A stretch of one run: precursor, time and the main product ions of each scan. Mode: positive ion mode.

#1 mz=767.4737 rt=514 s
M/Z	184.0524	185.0558	491.2588	492.2626	517.2748	767.4734
relative abundance	999	59	112	32	75	571

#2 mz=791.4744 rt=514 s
M/Z	104.0763	184.0524	515.2592	516.2651	517.2749	518.2800	731.5012	788.6024	789.6023	791.4742
relative abundance	57	360	167	59	153	56	47	75	58	999

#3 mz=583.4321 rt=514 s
M/Z	95.0536	119.0577	121.0728	145.0757	147.0920	159.0928	161.1084	171.0944	173.1103	583.4296
relative abundance	564	787	611	819	838	845	871	592	605	999

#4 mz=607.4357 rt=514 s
M/Z	121.0723	133.0746	159.0941	161.1091	173.1089	323.1847	355.1790	605.3893	605.4285	607.4296
relative abundance	499	507	457	511	428	530	444	759	737	999

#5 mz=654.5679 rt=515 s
M/Z	84.9945	338.1750	339.1820	339.2437	341.2012	353.1622	355.1800	356.1841	357.1960	654.5676
relative abundance	161	130	234	110	120	89	203	67	73	999

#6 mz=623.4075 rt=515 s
M/Z	309.2075	310.2108	337.1675	338.1710	393.9628	475.9915	477.9859	540.0046	558.0148	623.4097
relative abundance	999	220	162	47	37	30	67	162	57	75

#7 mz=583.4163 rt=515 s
M/Z	107.0548	119.0570	121.0730	133.0751	135.0904	145.0755	147.0916	173.1101	269.2128	583.4195
relative abundance	798	710	913	863	817	715	999	873	814	907

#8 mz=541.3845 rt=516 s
M/Z	286.2257	343.1796	411.2793	439.2765	440.2803	441.2823	523.3696	539.2901	539.3667	541.3843
relative abundance	118	36	73	999	283	66	49	37	110	220

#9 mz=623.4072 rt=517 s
M/Z	309.2074	310.2109	337.1675	338.1711	393.9637	477.9865	540.0041	558.0156	623.4085
relative abundance	999	214	160	43	32	58	143	46	54

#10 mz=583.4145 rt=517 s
M/Z	107.0549	121.0730	133.0748	135.0897	145.0760	147.0913	173.1097	267.1977	269.2111	583.4107
relative abundance	866	876	822	991	788	860	667	719	865	999

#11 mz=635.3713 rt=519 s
M/Z	321.1718	322.1752	337.1672	338.1704	339.1833
relative abundance	999	232	195	43	97

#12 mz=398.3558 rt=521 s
M/Z	72.0084	142.0968	143.1013	160.1094
relative abundance	132	999	96	569

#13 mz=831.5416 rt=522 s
M/Z	119.0572	159.0928	161.1091	173.1096	175.1259	184.0525	241.1788	259.1907	333.2321	334.2367
relative abundance	73	89	219	85	146	202	202	243	999	230

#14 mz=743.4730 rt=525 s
M/Z	184.0523	185.0562	309.2317	428.3673	491.2579	492.2600	493.2740	494.2773	495.2852	743.4728
relative abundance	341	20	27	33	135	38	118	32	17	999

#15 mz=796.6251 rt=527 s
M/Z	104.0761	132.0750	184.0524	185.0559	793.4897	794.4955	796.6257
relative abundance	182	85	999	66	136	79	87

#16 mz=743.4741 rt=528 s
M/Z	184.0522	185.0565	428.3684	491.2570	743.4733
relative abundance	999	48	65	33	281

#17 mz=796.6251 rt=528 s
M/Z	104.0762	132.0751	184.0524	185.0554	793.4886	796.6234
relative abundance	179	79	999	65	41	74

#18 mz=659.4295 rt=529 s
M/Z	272.1252	339.1833	341.1986	355.1789	356.1841	357.1939	641.3765	656.4000	657.4123	659.4308
relative abundance	202	382	320	999	233	386	243	730	596	364

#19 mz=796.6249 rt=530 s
M/Z	104.0761	132.0749	184.0523	185.0556	796.6232
relative abundance	121	50	999	61	85

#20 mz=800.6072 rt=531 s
M/Z	104.0763	132.0751	178.0858	184.0525	185.0555	797.6271	800.6071
relative abundance	172	80	17	404	55	33	999

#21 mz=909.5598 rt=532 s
M/Z	104.0770	184.0521	313.2629	653.3169	654.3220	659.3639	660.3702	661.3715	747.5040	909.5598
relative abundance	8	6	14	26	7	59	20	6	14	999

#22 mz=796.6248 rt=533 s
M/Z	104.0762	132.0750	184.0524	185.0557	796.6244
relative abundance	82	30	999	61	80

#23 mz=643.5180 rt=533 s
M/Z	262.2390	263.2421	280.2505	500.4797	501.4834	502.4879	518.4908	519.4937	520.4977	641.4183
relative abundance	600	123	218	923	356	79	999	378	84	65

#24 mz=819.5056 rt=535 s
M/Z	104.0764	184.0521	517.2752	543.2916	759.5316	798.5930	799.5936	816.6020	817.6046	819.5056
relative abundance	64	95	185	78	111	95	71	255	168	999

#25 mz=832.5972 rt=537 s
M/Z	104.0761	132.0751	184.0523	746.5220	747.5265	786.5551	787.5577	788.5593	814.5876	832.5966
relative abundance	247	199	162	260	154	999	559	166	138	864

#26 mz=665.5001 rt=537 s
M/Z	129.9761	147.9883	329.1024	357.0980	538.5179	540.4730	541.4767	558.4841	559.4869	665.5006
relative abundance	131	860	139	131	184	871	367	958	377	999

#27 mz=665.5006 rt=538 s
M/Z	129.9757	147.9884	538.5171	540.4731	541.4752	542.4812	558.4842	559.4866	663.4614	665.4989
relative abundance	132	719	191	805	288	68	880	295	74	999

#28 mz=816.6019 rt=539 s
M/Z	104.0762	132.0750	146.9565	184.0526	635.5389	759.5318	760.5353	798.5917	799.5942	816.6022
relative abundance	200	82	114	276	116	350	167	329	151	999

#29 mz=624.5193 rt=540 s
M/Z	84.9943	165.1408	207.1557	262.2389	477.9857	540.0033	558.0180	622.0290	622.5048	624.5197
relative abundance	67	56	73	47	50	130	38	999	262	554

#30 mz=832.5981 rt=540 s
M/Z	104.0762	132.0745	184.0518	664.4795	746.5241	747.5248	786.5541	787.5592	814.5892	832.5973
relative abundance	313	283	233	219	755	337	662	370	180	999

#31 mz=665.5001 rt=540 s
M/Z	129.9756	147.9882	538.5185	539.5201	540.4744	541.4764	558.4847	559.4890	663.4638	665.5001
relative abundance	135	940	239	90	904	362	999	368	103	959

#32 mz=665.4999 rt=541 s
M/Z	129.9758	147.9886	327.2183	538.5179	540.4727	541.4758	558.4855	559.4890	663.4650	665.4998
relative abundance	167	849	98	209	881	310	901	414	79	999

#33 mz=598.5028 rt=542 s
M/Z	84.9941	107.0550	283.1810	341.2003	342.2024	343.2115	595.4326	596.4368	596.4886	598.5045
relative abundance	207	47	172	629	181	49	102	61	91	999

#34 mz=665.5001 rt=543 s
M/Z	129.9750	147.9882	359.2103	538.5169	540.4734	541.4765	558.4830	559.4886	663.4615	665.4999
relative abundance	154	978	102	231	903	337	940	364	101	999

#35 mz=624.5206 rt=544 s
M/Z	84.9945	165.1410	189.1434	207.1557	309.1945	477.9862	540.0041	622.0289	622.5035	624.5197
relative abundance	67	102	51	101	41	49	129	999	80	858

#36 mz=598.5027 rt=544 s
M/Z	84.9946	144.0755	255.1442	283.1781	341.1997	343.2126	595.4311	596.4327	596.4887	598.5034
relative abundance	205	63	49	186	212	46	212	108	86	999

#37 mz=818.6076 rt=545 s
M/Z	104.0762	146.9573	184.0524	635.5372	759.5321	760.5367	798.5917	799.5961	816.6019	818.6071
relative abundance	165	187	358	206	633	321	259	143	999	585

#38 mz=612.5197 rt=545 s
M/Z	84.9946	144.0765	177.1422	195.1544	239.2206	257.2331	297.1941	298.1975	610.5040	612.5198
relative abundance	229	51	67	82	40	43	259	50	149	999

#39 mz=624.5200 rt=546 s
M/Z	84.9943	165.1406	189.1431	207.1553	309.1958	477.9880	540.0049	622.0288	622.5059	624.5198
relative abundance	55	94	54	121	41	44	103	999	46	845

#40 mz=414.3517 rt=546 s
M/Z	71.0508	111.0501	114.0972	115.0443	119.0568	128.0795	132.1116	176.1067	177.1090	370.3611
relative abundance	71	75	96	108	165	94	64	999	148	89

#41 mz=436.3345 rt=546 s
M/Z	105.0387	147.0925	177.0735	179.0852	184.0484	198.1250	377.2903	393.2926	434.3558	436.3364
relative abundance	84	65	74	95	124	71	77	84	352	999

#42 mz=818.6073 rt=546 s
M/Z	104.0763	146.9565	184.0525	635.5369	759.5323	760.5372	798.5929	799.5941	816.6027	818.6071
relative abundance	135	145	298	160	476	264	246	151	999	511

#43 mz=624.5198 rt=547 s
M/Z	84.9944	95.0533	165.1409	189.1431	207.1557	309.1946	477.9869	540.0049	622.0289	624.5200
relative abundance	69	43	119	61	132	48	41	112	920	999

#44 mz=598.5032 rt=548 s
M/Z	84.9941	163.1258	181.1380	283.1778	339.1842	341.2005	343.2150	595.4321	596.4382	598.5045
relative abundance	216	34	46	151	79	98	32	239	137	999

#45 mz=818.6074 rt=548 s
M/Z	104.0764	146.9564	184.0523	635.5399	759.5330	760.5358	798.5904	799.5952	816.6021	818.6063
relative abundance	154	131	338	142	401	228	262	141	999	429

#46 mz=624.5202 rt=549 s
M/Z	84.9945	165.1407	189.1429	207.1557	309.1942	477.9857	540.0046	558.0154	622.0286	624.5196
relative abundance	56	89	55	100	39	45	131	45	999	728

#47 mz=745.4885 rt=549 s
M/Z	184.0521	185.0549	428.3678	493.2738	494.2791	745.4886
relative abundance	795	49	49	239	61	999

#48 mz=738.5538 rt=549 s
M/Z	184.0524	243.1946	260.2227	278.2335	280.2500	309.2315	376.3137	522.4651	540.4783	558.4882
relative abundance	999	226	746	217	458	214	213	254	249	324

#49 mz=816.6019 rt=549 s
M/Z	104.0758	146.9568	184.0521	613.5529	635.5380	759.5337	760.5350	798.5934	799.5940	816.6006
relative abundance	153	156	301	86	159	508	234	215	143	999

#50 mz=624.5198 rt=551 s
M/Z	84.9943	165.1404	207.1558	341.1992	477.9856	540.0040	558.0161	622.0287	624.5199
relative abundance	31	43	56	38	49	113	42	999	414

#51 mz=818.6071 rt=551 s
M/Z	104.0764	146.9567	184.0519	635.5349	759.5321	760.5370	798.5929	799.5945	816.6014	818.6049
relative abundance	151	172	391	170	587	290	269	147	999	518

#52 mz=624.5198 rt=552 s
M/Z	165.1406	207.1553	325.2037	477.9872	540.0049	558.0146	622.0293	624.5200
relative abundance	44	45	54	52	128	47	999	353

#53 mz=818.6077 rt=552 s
M/Z	104.0767	146.9570	184.0524	499.3368	635.5370	759.5333	760.5360	798.5923	816.6028	818.6074
relative abundance	181	179	431	139	186	587	275	262	999	560

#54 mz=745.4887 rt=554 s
M/Z	184.0525	185.0564	489.2421	497.3061	498.3089	745.4889
relative abundance	882	51	64	145	44	999

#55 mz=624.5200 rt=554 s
M/Z	165.1406	207.1559	325.2036	477.9851	540.0043	558.0161	622.0288	624.5195
relative abundance	30	40	117	48	121	34	999	281

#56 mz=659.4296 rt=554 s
M/Z	339.1835	341.1980	353.1632	355.1792	356.1837	500.4792	518.4901	656.5477	657.4611	657.5529
relative abundance	295	456	300	954	415	504	491	983	999	503

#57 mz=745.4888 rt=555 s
M/Z	184.0523	185.0553	489.2430	497.3058	745.4887
relative abundance	999	50	36	89	488

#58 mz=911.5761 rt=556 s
M/Z	104.0758	313.2644	655.3321	656.3341	659.3632	660.3661	749.5243	750.5327	911.5748
relative abundance	8	11	24	7	55	18	11	6	999

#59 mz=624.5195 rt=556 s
M/Z	477.9859	540.0045	558.0151	622.0288	624.5200
relative abundance	45	115	33	999	234

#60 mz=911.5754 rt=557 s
M/Z	104.0761	313.2619	314.2661	655.3311	656.3338	659.3633	660.3661	749.5201	909.6182	911.5755
relative abundance	9	11	8	26	8	66	22	8	6	999

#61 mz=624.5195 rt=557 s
M/Z	477.9864	540.0038	558.0158	622.0285	624.5195
relative abundance	52	121	40	999	160

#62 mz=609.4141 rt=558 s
M/Z	84.9946	144.0768	177.1420	195.1544	239.2212	257.2334	297.1940	298.1975	355.1785	609.4141
relative abundance	675	153	252	268	150	148	999	128	84	705

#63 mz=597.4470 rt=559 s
M/Z	84.9950	107.0548	283.1783	339.1837	340.1868	341.1987	342.2036	594.4202	595.4315	597.4464
relative abundance	98	74	100	633	205	943	219	96	674	999

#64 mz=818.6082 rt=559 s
M/Z	104.0764	146.9570	184.0519	635.5386	759.5317	760.5372	798.5920	815.5883	816.5996	818.6071
relative abundance	253	204	382	200	652	323	252	272	999	629

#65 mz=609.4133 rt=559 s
M/Z	84.9944	144.0764	177.1419	195.1543	239.2210	257.2322	297.1940	298.1981	356.2695	609.4152
relative abundance	660	162	232	330	130	148	999	135	88	360

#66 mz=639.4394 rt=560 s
M/Z	262.2392	280.2507	339.1834	341.1998	353.1998	354.2036	500.4799	518.4904	639.4388
relative abundance	131	46	106	30	999	226	200	184	391

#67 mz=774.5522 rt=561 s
M/Z	184.0526	185.0550	346.2627	494.3049	612.4960	771.5056	771.5610	772.5094	772.5516	774.5524
relative abundance	84	8	19	5	17	14	10	8	7	999

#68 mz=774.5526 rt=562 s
M/Z	184.0521	346.2609	494.3101	612.4952	613.4977	771.5101	771.5577	772.5118	772.5984	774.5525
relative abundance	82	15	6	18	7	11	10	10	5	999

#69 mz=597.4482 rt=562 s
M/Z	84.9938	215.1232	257.1365	339.1838	341.1994	342.2036	343.2148	509.3558	595.4333	597.4485
relative abundance	22	26	49	68	360	80	29	25	199	999

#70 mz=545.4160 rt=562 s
M/Z	173.1106	373.2284	387.2440	433.3213	434.3292	483.3444	497.3563	542.3900	543.3984	545.4158
relative abundance	14	48	24	39	15	35	21	13	130	999

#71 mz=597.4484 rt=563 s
M/Z	84.9950	339.1830	340.1862	341.1989	342.2013	343.2117	495.3394	594.4233	595.4334	597.4482
relative abundance	12	48	12	178	29	16	25	16	94	999

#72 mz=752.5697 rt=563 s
M/Z	179.1579	184.0525	257.2116	274.2386	275.2245	280.2509	281.2539	554.4916	555.4922	572.5013
relative abundance	285	327	897	471	403	999	231	759	371	350

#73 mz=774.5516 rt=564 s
M/Z	184.0524	185.0556	428.3698	518.4946	612.4993	771.5095	771.5557	771.6326	772.5569	774.5518
relative abundance	687	50	27	35	37	56	92	28	54	999

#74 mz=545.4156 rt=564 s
M/Z	201.0701	373.2278	387.2382	403.3093	429.3297	433.3232	483.3402	542.3788	543.4003	545.4152
relative abundance	27	23	26	29	30	23	85	19	200	999

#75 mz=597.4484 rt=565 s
M/Z	84.9943	339.1828	340.1867	341.1988	342.2042	343.2138	481.3253	594.4227	595.4333	597.4466
relative abundance	47	151	44	254	52	68	80	60	610	999

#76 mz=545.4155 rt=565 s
M/Z	201.0693	403.3128	455.3430	483.3409	484.3442	485.3455	525.3870	526.3912	543.3983	545.4150
relative abundance	149	26	46	293	98	33	31	35	379	999

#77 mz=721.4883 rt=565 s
M/Z	184.0521	185.0546	469.2746	470.2788	493.2739	577.5598	718.4913	718.5482	719.4965	721.4882
relative abundance	776	47	145	47	60	43	94	42	142	999

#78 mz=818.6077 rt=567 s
M/Z	104.0762	146.9569	184.0526	635.5367	759.5319	760.5346	798.5938	815.5903	816.6008	818.6071
relative abundance	262	198	868	200	755	393	270	356	999	656

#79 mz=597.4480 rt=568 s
M/Z	283.1770	339.1827	340.1839	341.1998	342.2007	343.2139	467.3080	594.4230	595.4310	597.4468
relative abundance	25	117	29	188	40	40	42	48	340	999

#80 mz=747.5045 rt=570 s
M/Z	184.0524	185.0555	495.2893	744.5902	745.5917	747.5046
relative abundance	999	70	36	46	37	216

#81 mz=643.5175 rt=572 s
M/Z	262.2385	280.2504	355.2137	500.4793	501.4831	502.4937	518.4907	519.4946	520.5044	641.4531
relative abundance	639	260	406	916	349	247	999	368	277	770

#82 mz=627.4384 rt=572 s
M/Z	107.0545	325.2039	326.2071	327.2177	341.1978	357.1950	624.5195	625.4276	625.5217	627.4417
relative abundance	119	999	154	142	372	99	461	300	200	676

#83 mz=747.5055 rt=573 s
M/Z	184.0523	185.0557	428.3672	491.2584	497.3062	498.3073	744.5912	745.5916	747.5043
relative abundance	703	44	26	58	153	39	36	24	999

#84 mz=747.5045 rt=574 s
M/Z	184.0524	185.0558	313.2617	428.3690	491.2578	492.2620	497.3053	498.3077	744.5881	747.5042
relative abundance	392	26	22	17	69	17	172	44	22	999

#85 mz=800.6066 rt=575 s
M/Z	104.0762	132.0750	184.0522	185.0557	797.6270	798.6271	800.6071
relative abundance	164	75	913	124	69	32	999

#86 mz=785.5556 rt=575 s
M/Z	135.0901	149.1080	184.0522	215.1614	233.1725	307.2149	308.2203	313.2627	314.2659	545.4529
relative abundance	52	51	208	117	129	240	42	999	181	82

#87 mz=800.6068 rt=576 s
M/Z	104.0762	132.0747	184.0523	185.0555	797.6287	798.6315	800.6066
relative abundance	199	76	999	127	69	32	927

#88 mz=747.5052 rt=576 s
M/Z	184.0525	185.0559	428.3667	497.3068	744.5912	745.5932	747.5051
relative abundance	999	66	34	63	55	36	396

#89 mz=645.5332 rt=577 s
M/Z	262.2388	264.2543	280.2504	500.4792	502.4954	503.4978	518.4904	520.5062	521.5090	643.4360
relative abundance	302	742	344	414	951	343	424	999	386	461

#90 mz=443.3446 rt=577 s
M/Z	95.0530	105.0383	111.0870	123.0148	139.0501	163.1236	179.0497	307.2883	417.3695	443.3452
relative abundance	116	112	109	125	161	101	143	125	157	999

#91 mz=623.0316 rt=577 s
M/Z	84.9947	393.9636	413.9689	415.9655	455.9834	475.9918	477.9843	540.0032	558.0154	623.0320
relative abundance	121	167	112	111	203	189	299	847	241	999

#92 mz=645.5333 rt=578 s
M/Z	262.2382	264.2542	280.2507	500.4789	502.4955	503.4982	518.4911	520.5057	521.5095	643.4351
relative abundance	175	778	322	276	965	336	267	999	353	724

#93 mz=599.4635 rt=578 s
M/Z	84.9943	340.1850	341.1995	342.2029	343.2160	581.4509	596.4359	597.4459	599.4642
relative abundance	8	10	71	20	25	17	99	246	999

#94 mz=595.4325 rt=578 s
M/Z	337.1686	339.1835	340.1876	341.1985	342.2048	343.2147	581.4489	592.4308	593.4172	595.4324
relative abundance	129	159	44	192	35	49	33	31	999	910

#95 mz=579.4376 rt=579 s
M/Z	107.0556	133.0735	159.0931	293.1970	323.1890	325.2037	326.2083	576.4299	577.4241	579.4373
relative abundance	107	83	73	162	61	504	153	74	295	999

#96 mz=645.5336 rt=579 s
M/Z	264.2546	265.2580	280.2506	500.4808	502.4949	503.4976	518.4909	520.5066	521.5096	643.4362
relative abundance	858	199	377	180	978	387	176	999	375	375

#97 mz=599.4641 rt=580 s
M/Z	147.0918	161.1078	341.1997	342.2019	343.2146	344.2178	581.4532	596.4369	597.4466	599.4630
relative abundance	30	21	147	27	98	30	30	189	644	999

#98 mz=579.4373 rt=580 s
M/Z	107.0564	121.0723	159.0930	267.1971	293.1962	325.2040	326.2075	576.4288	577.4229	579.4376
relative abundance	145	53	69	65	111	757	141	75	296	999

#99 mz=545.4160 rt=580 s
M/Z	203.0863	235.1880	288.2559	433.3213	457.3248	458.3302	483.3394	527.4064	543.3994	545.4150
relative abundance	73	59	59	53	635	164	84	66	531	999

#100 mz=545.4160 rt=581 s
M/Z	203.0863	217.1020	403.3096	457.3231	458.3302	483.3397	485.3575	527.4027	543.3994	545.4153
relative abundance	42	69	56	349	74	50	41	71	576	999

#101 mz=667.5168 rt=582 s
M/Z	129.9760	147.9881	261.0959	542.4915	543.4959	560.4997	561.5039	597.4492	665.4977	667.5156
relative abundance	148	715	220	587	229	539	264	97	132	999

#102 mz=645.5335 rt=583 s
M/Z	264.2545	265.2574	280.2502	356.1871	357.1907	500.4799	502.4954	503.4991	520.5068	521.5095
relative abundance	827	185	338	536	129	110	999	366	984	376

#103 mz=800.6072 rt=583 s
M/Z	104.0763	132.0751	184.0523	185.0554	797.6271	798.6326	800.6060
relative abundance	158	71	886	114	80	31	999

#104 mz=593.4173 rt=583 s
M/Z	325.2040	337.1671	338.1716	339.1830	340.1846	341.2000	590.4460	591.4042	591.4475	593.4172
relative abundance	33	530	115	89	23	55	32	23	39	999

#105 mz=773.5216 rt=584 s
M/Z	184.0523	355.0608	497.3052	498.3042	517.2758	672.4384	770.5674	771.5428	771.5986	773.5215
relative abundance	573	84	145	47	77	46	47	66	81	999

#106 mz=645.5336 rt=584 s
M/Z	264.2544	265.2578	280.2506	356.1875	500.4786	502.4954	503.4982	518.4904	520.5060	521.5095
relative abundance	817	161	341	81	85	974	353	90	999	387

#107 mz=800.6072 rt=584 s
M/Z	104.0760	132.0751	184.0523	185.0556	186.0575	797.6274	798.6322	800.6069
relative abundance	146	77	867	120	30	76	28	999

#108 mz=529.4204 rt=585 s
M/Z	109.0719	229.1498	270.2062	276.2553	425.3002	483.3817	513.3851	526.3937	527.4035	529.4209
relative abundance	18	15	34	16	38	16	19	106	420	999

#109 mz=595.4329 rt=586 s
M/Z	157.0777	335.2493	337.1674	339.1839	340.1867	341.1980	343.2144	551.4089	593.4174	595.4324
relative abundance	6	7	32	71	20	24	7	13	95	999

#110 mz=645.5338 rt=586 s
M/Z	264.2544	265.2581	280.2508	500.4797	502.4955	503.4983	518.4900	520.5060	521.5089	522.5149
relative abundance	750	164	306	77	878	348	94	999	376	77

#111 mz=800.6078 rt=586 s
M/Z	104.0761	132.0747	184.0524	185.0558	797.6285	800.6064
relative abundance	156	63	842	109	80	999

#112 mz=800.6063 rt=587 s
M/Z	104.0760	132.0748	184.0522	185.0561	797.6262	800.6059
relative abundance	217	106	893	113	64	999

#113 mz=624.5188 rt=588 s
M/Z	84.9941	393.9633	477.9855	540.0042	558.0150	621.4520	622.0285	624.5193
relative abundance	33	33	46	135	41	40	999	179

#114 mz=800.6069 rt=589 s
M/Z	104.0760	132.0750	184.0524	185.0556	186.0581	797.6216	798.6300	800.6066
relative abundance	213	82	788	105	24	64	28	999

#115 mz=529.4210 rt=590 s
M/Z	133.0742	147.0923	159.0932	173.1104	211.1306	267.1959	447.3416	513.3884	527.4042	529.4197
relative abundance	18	17	18	16	22	23	28	41	203	999

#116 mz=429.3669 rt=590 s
M/Z	149.0716	163.0891	165.0681	166.0709	175.0894	177.0696	191.0861	205.1031	219.1203	429.3664
relative abundance	116	153	999	116	64	163	135	145	78	163

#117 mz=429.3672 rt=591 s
M/Z	149.0710	163.0881	165.0680	166.0712	175.0900	177.0691	191.0862	205.1030	219.1203	429.3663
relative abundance	124	162	999	119	55	157	153	144	89	128

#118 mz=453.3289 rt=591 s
M/Z	187.0155	188.0196	205.0289	453.3276
relative abundance	999	142	34	151

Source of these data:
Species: Sarcophyton glaucum
Instrument: maXis
Method: C18 reverse phase, ESI positive, maXis
Extract: dichloromethane-methanol (1:1)
Genotype: clade D
Latitude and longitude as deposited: 7.27 N, 134.53 E
Material: soft coral tissue, dried
Title: Sarcophyton coral samples from Palau
Accession: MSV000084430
